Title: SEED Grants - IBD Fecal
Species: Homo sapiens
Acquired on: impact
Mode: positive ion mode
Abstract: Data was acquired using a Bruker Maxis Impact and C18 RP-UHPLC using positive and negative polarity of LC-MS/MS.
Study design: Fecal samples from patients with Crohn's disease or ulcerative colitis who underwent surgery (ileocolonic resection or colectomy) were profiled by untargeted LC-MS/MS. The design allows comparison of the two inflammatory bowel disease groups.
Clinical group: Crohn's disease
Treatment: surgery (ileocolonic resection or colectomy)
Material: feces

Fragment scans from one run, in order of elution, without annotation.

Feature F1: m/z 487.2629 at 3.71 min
    487.2640 ... 1000
    484.2556 ... 365
    484.7565 ... 248
    485.2590 ... 80
    485.3057 ... 77
    133.0876 ... 71
    110.0714 ... 57
    361.1840 ... 55
    393.2086 ... 55
    462.2477 ... 45
    207.0559 ... 42
    437.2364 ... 41
    405.2100 ... 39
    438.2900 ... 39
    180.1004 ... 35
    89.0586 ... 34
    161.0640 ... 34
    233.0696 ... 32

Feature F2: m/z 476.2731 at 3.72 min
    229.1548 ... 1000
    120.0820 ... 300
    230.1592 ... 116
    219.1508 ... 106
    70.0669 ... 78
    133.0841 ... 69
    393.2098 ... 58
    437.2379 ... 58
    405.2065 ... 56
    376.2264 ... 51
    305.1617 ... 47
    72.0820 ... 46
    89.0617 ... 42

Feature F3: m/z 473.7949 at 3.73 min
    229.1548 ... 1000
    120.0797 ... 251
    219.1484 ... 213
    230.1571 ... 147
    89.0614 ... 83
    133.0853 ... 75
    70.0696 ... 58
    437.2315 ... 57

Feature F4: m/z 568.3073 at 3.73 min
    568.3062 ... 1000
    565.2960 ... 297
    565.7947 ... 193
    535.7601 ... 58
    133.0831 ... 57
    180.1009 ... 57
    525.2408 ... 44
    457.2128 ... 43
    249.1121 ... 43
    173.1292 ... 37
    566.2919 ... 36

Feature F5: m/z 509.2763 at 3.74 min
    509.2755 ... 1000
    506.7697 ... 195
    506.2663 ... 180
    507.2670 ... 66
    437.2358 ... 41
    393.2102 ... 38
    449.2305 ... 33
    481.2633 ... 33
    133.0880 ... 28
    349.1841 ... 26
    493.2612 ... 23
    507.7704 ... 20
    89.0614 ... 17
    484.2556 ... 15
    484.7534 ... 14
    207.0530 ... 14
    405.2114 ... 13
    277.0935 ... 12

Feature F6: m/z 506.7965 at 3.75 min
    437.2339 ... 1000
    393.2145 ... 793
    484.2558 ... 733
    481.2627 ... 717
    89.0620 ... 685
    277.1028 ... 516
    449.2383 ... 503
    349.1805 ... 500
    261.1349 ... 491
    405.2136 ... 465
    133.0878 ... 408
    438.2398 ... 405
    177.1149 ... 401
    251.0801 ... 392
    484.7562 ... 389
    493.2527 ... 350
    321.1183 ... 315
    233.0660 ... 296

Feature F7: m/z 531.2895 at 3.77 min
    531.2896 ... 1000
    528.2796 ... 218
    528.7832 ... 138
    161.0600 ... 54
    529.2792 ... 50
    393.2111 ... 31
    437.2416 ... 27
    481.2592 ... 24
    227.1102 ... 21
    261.1266 ... 20
    133.0861 ... 20
    349.1826 ... 19
    187.0756 ... 17
    367.1857 ... 17
    243.1031 ... 17
    493.2618 ... 16
    506.7665 ... 16
    173.0946 ... 15

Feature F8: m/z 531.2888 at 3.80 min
    531.2876 ... 1000
    528.2819 ... 239
    528.7834 ... 135
    529.2859 ... 79
    133.0860 ... 75
    89.0633 ... 52
    437.2273 ... 35
    493.2617 ... 29
    506.2657 ... 29
    145.0836 ... 29
    177.1136 ... 29
    506.7713 ... 29
    180.1007 ... 28
    529.7820 ... 28
    481.2678 ... 26
    177.0524 ... 25
    133.0606 ... 25

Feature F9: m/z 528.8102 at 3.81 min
    133.0871 ... 1000
    180.1000 ... 390
    89.0623 ... 330
    393.2060 ... 301
    437.2353 ... 263
    177.1149 ... 257
    144.0769 ... 223

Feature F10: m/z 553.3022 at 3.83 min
    553.3017 ... 1000
    550.2921 ... 166
    550.7974 ... 120
    551.2947 ... 45
    89.0597 ... 26
    537.2872 ... 22
    528.7857 ... 21
    481.2626 ... 21
    528.2801 ... 18
    525.2819 ... 18
    551.7977 ... 17
    133.0862 ... 17
    437.2361 ... 16
    493.2675 ... 13
    393.2170 ... 12
    349.1848 ... 12
    449.2426 ... 11
    261.1312 ... 10

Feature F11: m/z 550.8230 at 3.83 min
    437.2393 ... 1000
    133.0872 ... 995
    393.2068 ... 810
    89.0601 ... 635
    349.1864 ... 577
    180.1018 ... 529
    405.2140 ... 503
    120.0815 ... 497
    493.2664 ... 482
    449.2333 ... 444
    528.2954 ... 418

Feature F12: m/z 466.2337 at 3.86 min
    344.1736 ... 1000
    343.1643 ... 198
    285.1596 ... 197
    345.1755 ... 142
    156.0771 ... 47
    271.1447 ... 41
